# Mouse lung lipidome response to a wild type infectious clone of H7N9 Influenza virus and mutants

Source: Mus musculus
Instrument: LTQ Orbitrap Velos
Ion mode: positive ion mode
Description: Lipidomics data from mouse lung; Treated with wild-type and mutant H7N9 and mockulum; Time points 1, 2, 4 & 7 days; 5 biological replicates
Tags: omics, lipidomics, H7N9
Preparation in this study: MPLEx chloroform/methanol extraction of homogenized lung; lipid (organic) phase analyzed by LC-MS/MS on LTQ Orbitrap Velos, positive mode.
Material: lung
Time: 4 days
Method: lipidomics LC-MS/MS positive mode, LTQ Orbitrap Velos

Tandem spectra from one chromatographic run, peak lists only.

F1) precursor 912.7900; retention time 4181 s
895.815 100
615.551 44
599.531 28
613.607 20
601.563 9
603.562 6
877.882 6
627.498 5
589.601 4
617.576 4
566.696 2
567.636 2
894.976 2
896.799 2
625.562 2

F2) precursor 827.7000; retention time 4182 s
571.515 100
599.556 51
545.520 31
573.540 20
549.556 12
552.569 10
572.520 9
553.550 8
551.552 8
577.561 7
600.576 5
554.555 4
580.589 4
523.552 4
581.595 4
550.576 3
526.538 3
809.852 3

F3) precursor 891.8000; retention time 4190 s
592.544 100
874.774 75
618.695 49
591.566 43
620.614 34
873.838 32
856.797 32
576.534 30
617.593 24
611.669 20
578.615 19
575.632 19
604.569 19
577.537 17
619.526 16
635.707 13
552.616 12
602.644 9

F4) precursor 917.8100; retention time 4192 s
900.915 100
575.681 71
899.902 71
618.601 60
858.018 59
602.574 52
603.614 41
617.653 38
635.026 29
601.649 28
578.663 26
859.102 24
576.625 22
620.739 21
619.661 20
882.963 20
604.678 19
623.585 18

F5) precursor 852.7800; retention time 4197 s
578.539 100
579.547 86
577.558 61
553.543 46
554.550 39
597.496 35
552.537 35
580.551 30
551.555 29
576.545 27
835.893 20
555.521 20
581.534 16
575.603 9
550.532 9
573.565 8
605.572 8
606.610 7

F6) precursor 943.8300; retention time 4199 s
926.023 100
661.719 40
687.653 36
926.933 34
908.999 18
898.056 14
855.947 12
602.644 12
620.760 10
662.705 9
645.768 9
760.856 9
884.863 9
867.919 9
891.029 9
615.931 9
349.333 8
899.026 8

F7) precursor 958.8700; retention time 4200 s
940.924 100
941.987 55
576.686 51
577.541 40
675.684 38
898.839 35
575.755 28
674.692 26
913.951 24
899.965 24
578.590 21
901.293 19
603.627 19
922.992 18
642.700 18
552.570 18
895.852 16
618.623 16

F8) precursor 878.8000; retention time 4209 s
861.876 100
604.584 77
578.557 68
579.569 68
605.682 59
603.606 54
580.599 48
577.622 45
623.569 39
581.648 31
597.595 30
599.538 20
576.573 20
602.614 18
843.840 17
606.628 12
575.432 9
601.602 8

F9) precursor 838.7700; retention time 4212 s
564.591 100
565.601 93
538.562 56
578.609 51
539.578 48
579.603 48
779.700 38
563.604 37
778.697 31
552.600 26
551.564 23
537.567 21
821.902 21
553.599 20
550.555 16
577.585 13
820.878 13
592.598 12

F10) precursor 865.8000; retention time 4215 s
527.486 100
553.505 71
525.468 56
565.525 47
847.778 47
571.538 44
545.512 43
289.189 41
509.460 31
591.574 31
566.557 31
583.548 30
543.506 30
592.574 28
564.540 27
579.641 23
535.506 22
609.550 22

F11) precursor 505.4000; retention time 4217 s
487.486 100
447.284 23
488.408 17
469.478 15
459.563 14
445.463 12
281.120 12
431.453 12
460.350 8
417.282 8
283.126 7
429.423 7
123.083 6
442.516 5
496.937 5
486.407 4
489.296 4
463.351 4

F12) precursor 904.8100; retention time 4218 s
887.875 100
623.581 45
649.623 33
625.597 29
604.621 29
605.605 29
603.621 26
621.558 20
606.595 17
607.625 15
602.621 15
599.574 12
630.655 12
631.624 11
601.628 10
869.878 9
627.615 9
886.901 8

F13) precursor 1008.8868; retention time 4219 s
100.112 100
990.972 64
184.073 47
95.085 41
971.471 38
386.092 36
777.169 33
538.932 33
158.149 33
99.038 33
161.095 32
207.810 32
330.887 30

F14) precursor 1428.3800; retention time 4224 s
355.085 100
1410.495 88
577.570 53
1282.362 50
431.383 40
851.605 39
1347.486 38
1141.170 36
429.137 33
327.113 32
1418.903 32
1354.313 31
1188.065 27
1372.490 26
339.056 23
357.168 20
329.127 17
356.113 12

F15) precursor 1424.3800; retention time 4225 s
355.146 100
1406.530 65
1192.312 50
429.316 41
812.963 40
849.661 40
672.773 40
502.823 38
1154.265 36
823.660 29
704.781 28
859.825 28
606.660 27
439.331 27
1341.103 27
1238.728 25
876.882 24
341.027 24

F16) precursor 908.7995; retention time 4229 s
891.851 100
625.583 85
626.561 50
651.564 46
650.613 30
623.589 28
652.702 19
587.593 19
561.556 18
624.585 18
603.652 14
611.582 14
890.887 14
627.625 12
649.580 11
622.539 11
601.557 11
579.683 10

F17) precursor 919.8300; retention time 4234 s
620.647 100
901.855 46
637.601 38
619.648 37
639.639 33
623.539 31
604.656 27
603.611 26
902.912 24
621.509 16
663.523 15
617.690 14
577.712 14
578.597 13
874.868 13
884.707 11
591.669 10
618.739 9

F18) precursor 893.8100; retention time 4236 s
620.576 100
578.667 67
594.602 65
619.636 59
593.616 45
577.604 33
875.982 24
591.692 14
592.672 14
611.621 14
858.909 13
623.666 13
876.881 12
637.615 12
613.638 12
602.588 12
609.631 11
552.579 9

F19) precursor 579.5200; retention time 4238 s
266.261 100
265.266 98
239.222 59
240.240 50
248.237 26
267.213 23
247.246 22
322.280 22
504.557 19
321.289 15
135.067 14
314.267 13
151.120 11
313.267 10
149.097 10
123.144 10
137.109 9
165.154 9

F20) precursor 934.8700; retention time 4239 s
619.655 100
635.569 75
652.682 64
916.882 63
900.063 43
617.630 38
650.646 35
649.567 32
917.890 32
601.636 31
311.357 26
651.622 21
858.698 19
678.654 16
577.644 16
634.844 15
648.658 14
633.644 14

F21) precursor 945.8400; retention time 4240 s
578.558 100
927.810 69
604.612 57
603.599 54
689.625 50
928.814 46
577.677 44
900.957 38
662.600 37
882.988 35
688.755 34
618.681 33
663.621 31
630.704 30
903.836 28
350.426 27
885.850 24
606.659 15

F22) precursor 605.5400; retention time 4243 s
265.284 100
266.243 86
247.265 25
530.566 23
340.305 21
248.263 21
322.283 17
339.321 17
321.296 14
267.256 14
135.117 12
149.148 10
531.516 8
341.301 7
165.168 6
151.156 6
323.275 5
163.129 5

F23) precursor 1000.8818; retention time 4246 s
983.046 100
983.922 25
940.491 23
619.697 21
955.937 19
888.389 18
982.262 17
838.645 16
958.906 14
965.224 14
655.595 13
967.019 11
939.090 11
847.492 10
717.796 10
956.758 9
603.761 9
938.090 8

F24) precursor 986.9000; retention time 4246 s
969.074 100
968.360 49
605.691 40
603.660 39
604.649 35
926.918 29
577.601 25
970.077 23
704.890 22
578.571 20
644.771 16
601.759 15
944.895 11
934.340 11
307.304 10
951.051 10
602.665 10
645.629 9

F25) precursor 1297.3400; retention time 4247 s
1279.445 100
1237.185 79
1233.917 67
1280.438 46
1064.058 42
1198.196 38
1239.210 37
1216.398 33
1059.665 31
1269.328 31
957.361 29
875.894 27
1212.171 27
899.149 27
1161.266 25
1249.247 24
1178.918 23
1234.582 23

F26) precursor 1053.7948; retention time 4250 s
1036.182 100
1035.122 40
993.966 24
1037.199 16
992.089 12
772.276 11
908.014 8
355.032 7
999.173 7
938.053 7
697.718 6
954.759 6
976.194 6
1021.994 6
277.313 6
997.213 6
920.885 5
978.938 5

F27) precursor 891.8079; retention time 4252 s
592.569 100
604.571 53
591.599 49
603.575 23
874.905 18
618.714 8
578.635 6
593.482 4
577.645 4
576.555 4
563.646 4
617.693 3
590.862 3
594.630 3
620.586 3
575.622 2

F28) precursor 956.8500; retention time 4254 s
939.958 100
657.662 18
656.652 11
939.209 9
659.727 9
921.891 7
658.635 7
629.569 6
631.636 5
628.612 5
604.622 5
602.593 4
603.627 4
655.660 4
683.712 4
605.625 4
633.634 3
630.664 3

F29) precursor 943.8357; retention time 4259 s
926.904 100
926.060 50
621.789 42
630.728 28
618.504 25
908.711 21
622.633 19
628.564 17
646.771 16
644.670 16
627.631 15
843.027 13
592.897 12
642.603 12
659.818 11
643.631 10
883.936 10
601.540 10

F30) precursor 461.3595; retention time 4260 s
289.074 100
303.106 79
141.033 67
155.059 49
307.152 37
99.061 33
321.198 30
85.109 27
443.311 16
149.013 8
113.059 5
302.022 4
444.350 4
387.313 3
167.052 3
405.151 3
442.431 3
425.333 2

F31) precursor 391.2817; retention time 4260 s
149.000 100
279.134 97
113.094 34
166.970 23
261.071 17
373.342 11
279.740 4
233.006 2

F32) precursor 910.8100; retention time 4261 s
893.879 100
627.543 83
626.559 76
625.537 68
628.553 43
624.547 36
629.551 32
563.567 27
892.963 19
653.530 16
637.562 11
623.535 11
605.654 10
652.539 10
611.603 10
561.541 9
630.633 9
604.635 8

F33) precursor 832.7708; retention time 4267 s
184.072 100
355.069 15
185.076 12
299.060 8
100.112 8
221.083 7
281.051 7
186.077 6
285.008 4
225.043 3
149.045 3
341.018 3
113.106 3
691.664 3
743.539 3
124.999 3
95.086 3
514.257 3

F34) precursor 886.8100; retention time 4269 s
602.572 100
601.556 98
868.857 65
604.576 45
869.836 41
603.552 34
867.854 23
527.608 16
537.526 15
630.561 14
528.520 13
629.576 12
564.593 11
565.654 11
545.603 8
580.602 8
546.619 7
341.358 6

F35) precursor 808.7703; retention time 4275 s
184.072 100
262.249 9
422.945 8
688.241 7
109.101 7
365.017 6
516.173 6
178.059 6
165.846 6
549.862 6
734.427 5
298.914 5
100.089 5
100.087 5
519.796 5

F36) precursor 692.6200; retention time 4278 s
370.410 100
675.756 68
371.346 53
369.357 40
674.722 31
657.769 11
574.667 6
647.534 5
674.014 5
629.747 4
575.615 4
593.518 4
646.831 4
549.651 4
676.563 3
632.654 3
656.908 3
260.228 3

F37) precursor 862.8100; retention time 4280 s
580.591 100
606.607 88
578.583 77
577.572 53
579.589 42
605.618 37
563.562 32
845.811 27
589.577 20
844.770 16
565.660 10
575.586 10
561.678 8
537.620 7
603.572 6
552.549 6
564.611 6
535.575 5

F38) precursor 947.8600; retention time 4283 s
929.971 100
663.834 41
632.539 41
606.622 30
604.561 30
691.779 29
605.523 28
641.745 25
665.520 24
673.653 22
649.695 21
884.855 19
650.494 19
591.997 19
619.669 18
830.616 16
911.928 16
603.651 16

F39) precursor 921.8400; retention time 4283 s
184.072 100
625.517 17
639.522 17
185.075 16
624.413 13
617.543 12
244.805 12
741.277 12
756.844 11
512.092 11
217.172 11
283.921 11
689.730 11
156.883 11
107.141 11
499.215 11
749.005 10
131.867 10

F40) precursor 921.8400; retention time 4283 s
903.812 100
622.678 86
639.567 81
619.645 76
625.545 67
620.650 62
621.692 55
904.850 54
623.612 52
605.638 50
606.646 43
637.609 31
641.711 27
886.877 25
648.651 17
665.668 17
580.704 14
861.947 13

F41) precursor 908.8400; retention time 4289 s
607.627 100
608.645 90
606.633 85
609.623 58
605.601 41
627.589 34
625.607 28
891.994 26
604.612 12
634.664 9
603.752 6
579.736 5
635.657 5
610.397 5
890.939 4
633.679 3
580.674 3
599.619 3

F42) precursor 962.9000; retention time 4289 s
945.885 100
944.973 67
927.919 53
619.573 41
680.732 38
647.707 30
635.663 20
652.705 17
605.585 15
578.633 13
645.721 13
617.593 12
900.027 11
615.784 10
653.624 10
663.651 10
705.646 10
577.673 9

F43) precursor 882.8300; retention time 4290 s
580.565 100
581.632 97
608.576 84
579.565 68
609.625 65
607.592 58
582.638 53
583.602 39
627.579 32
599.539 30
578.551 23
606.572 20
865.823 20
601.607 15
605.656 7
577.640 7
864.759 4
553.563 3

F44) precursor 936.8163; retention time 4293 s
654.599 100
626.648 70
653.606 49
625.633 39
652.567 34
635.559 23
621.588 22
656.728 20
918.896 13
651.649 13
632.728 12
628.698 11
604.541 10
919.888 10
655.574 7
617.625 7
634.686 6
680.611 5

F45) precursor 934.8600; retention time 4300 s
918.010 100
633.634 65
635.675 56
634.721 51
605.620 41
632.752 36
606.691 36
607.617 27
604.664 24
631.647 24
636.718 19
619.604 18
637.621 16
899.869 16
609.726 12
603.705 11
916.928 10
608.767 9

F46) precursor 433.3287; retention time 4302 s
275.060 100
289.112 93
141.087 72
127.073 60
85.120 31
293.161 29
320.922 27
307.185 24
322.923 20
148.973 17
99.090 14
415.443 14
318.976 5
416.386 4
275.729 4
414.439 4
211.032 3
208.963 3

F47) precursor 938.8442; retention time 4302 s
921.070 100
922.032 67
654.748 54
655.591 43
656.620 31
653.711 30
626.629 18
628.746 15
637.630 14
627.563 13
658.758 12
605.664 11
636.562 11
625.578 11
652.650 10
880.908 9
878.615 9
657.717 9

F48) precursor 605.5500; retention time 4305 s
265.230 100
267.233 34
247.230 23
341.337 21
266.220 20
321.270 18
531.553 15
135.063 9
249.269 8
151.054 7
165.107 6
587.590 6
149.066 6
320.247 6
530.555 6
137.055 6
248.209 5
340.290 4

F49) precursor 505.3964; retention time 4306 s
487.467 100
488.320 37
447.498 16
486.595 15
460.396 13
445.457 12
417.306 10
431.416 9
459.533 9
283.127 8
429.374 7
497.035 7
442.410 7
281.174 6
151.189 6
469.532 6
444.796 5
406.416 5

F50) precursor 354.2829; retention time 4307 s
103.067 100
175.033 68
337.236 32
336.371 7

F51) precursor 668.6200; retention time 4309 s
370.363 100
371.336 53
369.313 34
650.641 30
651.578 17
623.475 13
605.682 9
283.261 7
633.753 5
610.479 5
312.376 5
632.697 4
592.623 4
659.875 4
611.622 4
594.581 3
591.568 3
608.528 3

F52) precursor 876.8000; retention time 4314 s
577.580 100
603.621 64
859.771 15
575.614 12
579.539 8
605.611 5
578.378 5
576.753 3
602.887 3

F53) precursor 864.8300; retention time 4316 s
563.599 100
565.564 78
591.698 63
847.897 53
537.627 50
564.578 48
577.606 38
551.575 17
590.778 17
579.603 14
846.873 12
605.568 9
578.719 7
566.392 7
679.718 5
805.788 4
567.335 3
549.646 3

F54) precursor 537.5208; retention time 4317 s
520.023 100
281.247 60
504.148 30
225.214 20
297.295 18
141.119 13
155.204 12
282.068 12
520.845 7
127.121 7
239.270 7
113.106 5
137.081 4
123.141 4
477.402 4
501.517 3
518.712 3
479.477 2

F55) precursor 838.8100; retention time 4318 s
565.606 100
821.858 65
779.726 64
564.637 51
539.575 36
537.573 34
538.596 32
653.614 28
821.088 25
778.683 23
551.574 21
579.650 17
791.611 16
563.672 16
780.742 15
820.303 12
578.653 5
761.659 5

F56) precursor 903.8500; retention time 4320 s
604.610 100
603.619 50
886.894 32
602.610 21
606.599 12
601.637 8
605.609 7
630.590 4
868.902 3
886.110 3

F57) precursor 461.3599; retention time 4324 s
289.168 100
303.111 82
141.093 71
155.061 48
307.243 40
321.261 33
99.089 32
443.315 18
149.006 10
113.082 8
405.296 4
167.076 3
444.331 3

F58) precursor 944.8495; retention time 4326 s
927.927 100
645.662 96
601.610 69
647.655 68
603.609 26
629.658 25
643.634 23
671.644 19
617.721 17
909.936 17
631.610 16
927.211 14
621.647 10
619.593 9
673.681 8
573.614 8
615.669 7
575.576 7

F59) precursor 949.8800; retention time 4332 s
932.004 100
932.887 87
667.662 47
648.700 36
611.684 35
650.633 27
669.838 21
620.705 20
509.562 20
634.822 20
649.661 19
604.625 16
606.617 15
676.634 15
625.531 14
665.728 14
603.668 14
639.561 14

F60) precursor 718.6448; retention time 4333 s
184.072 100
100.112 4
718.637 3
95.085 2

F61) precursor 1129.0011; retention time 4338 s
855.828 100
829.865 54
575.575 45
601.593 36
831.945 29
577.595 24
1110.941 20
603.574 17
573.553 16
857.914 14
1112.105 13
827.694 8
549.573 8
551.642 7
605.638 5
599.615 5
1069.346 4
856.742 4

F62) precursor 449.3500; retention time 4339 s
291.116 100
290.104 96
141.027 71
142.082 67
431.374 52
289.133 43
308.157 35
309.154 33
99.060 29
85.082 25
143.138 15
100.064 15
391.331 12
432.217 10
307.125 8
433.136 8
430.473 8
389.307 7

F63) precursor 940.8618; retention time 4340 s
922.902 100
923.991 60
656.729 37
658.640 27
655.733 26
628.659 19
657.689 17
629.703 17
904.923 12
630.630 11
654.779 11
880.793 9
882.964 9
627.588 9
684.750 9
659.517 9
898.842 7
636.848 7

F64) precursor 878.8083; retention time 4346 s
605.571 100
577.593 95
579.600 79
578.579 18
861.831 14
604.684 11
606.549 4
576.786 3
603.604 3
551.635 2
580.646 2

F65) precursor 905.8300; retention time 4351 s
606.616 100
604.634 68
605.626 51
603.649 30
888.956 20
632.668 7
578.597 5
608.636 5
607.630 4
631.668 3
888.031 3
577.633 3
623.668 2

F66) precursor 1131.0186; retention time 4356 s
857.844 100
831.861 86
577.660 83
575.608 52
603.643 46
601.657 15
549.596 15
1113.249 12
829.862 12
859.872 11
551.666 10
1114.185 9
874.909 7
1112.323 7
833.886 6
605.725 5
858.695 5
1095.649 4

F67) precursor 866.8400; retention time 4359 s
184.072 100
146.980 17
683.583 16
262.251 14
100.112 9
264.266 9
212.882 8
512.823 7
801.984 7
154.006 7
344.324 7
619.232 6
650.357 6
104.120 6
211.765 6
645.940 6

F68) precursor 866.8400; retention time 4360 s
807.769 100
593.624 77
848.765 73
565.596 67
849.838 42
579.661 36
610.701 28
807.125 27
808.757 25
537.528 22
683.731 20
567.632 18
551.615 16
681.713 13
592.715 13
831.874 10
184.065 9
834.881 9

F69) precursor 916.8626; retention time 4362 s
899.929 100
617.639 51
643.663 24
619.677 24
898.944 21
603.599 12
563.565 11
589.599 9
881.914 7
601.567 7
591.619 6
657.830 6
857.927 5
561.583 4
898.169 4
856.801 4
537.618 4
615.665 4

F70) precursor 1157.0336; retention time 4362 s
857.841 100
883.853 54
603.596 50
601.569 45
577.592 36
575.564 19
855.814 15
859.854 12
1140.152 12
1139.218 10
885.925 7
605.750 6
602.509 4
1138.287 4
573.606 3
629.667 3
1097.161 3
858.859 3

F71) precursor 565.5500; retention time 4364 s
547.492 100
309.275 63
281.204 59
548.421 34
253.227 30
371.082 30
225.269 26
169.100 24
155.095 22
291.273 21
141.080 21
505.265 20
325.281 20
183.167 16
297.271 15
507.415 14
239.259 12
263.201 12

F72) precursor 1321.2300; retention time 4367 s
1303.325 100
1261.484 39
1304.347 20
1285.317 19
1291.522 16
956.824 14
1302.537 13
1069.551 13
1106.169 12
529.723 12
1262.380 12
1266.118 12
1259.589 11
1078.406 11
824.894 11
1233.256 11
1067.565 10
1293.833 10

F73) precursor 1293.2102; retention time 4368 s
1275.272 100
1233.414 26
1257.392 17
1041.782 17
1217.394 15
1039.967 15
1276.302 13
1087.891 13
962.919 9
376.397 9
740.671 8
1249.217 8
1219.482 8
1176.397 7
1133.017 6
850.960 6
659.691 6
1109.956 6

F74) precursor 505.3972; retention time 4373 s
487.390 100
488.524 26
460.400 10
445.326 10
459.448 7
391.308 7
447.393 6
497.125 6
469.548 6
347.291 5
283.131 4
429.247 4
443.479 4
351.325 3
335.411 3
406.320 3
442.352 3
181.111 3
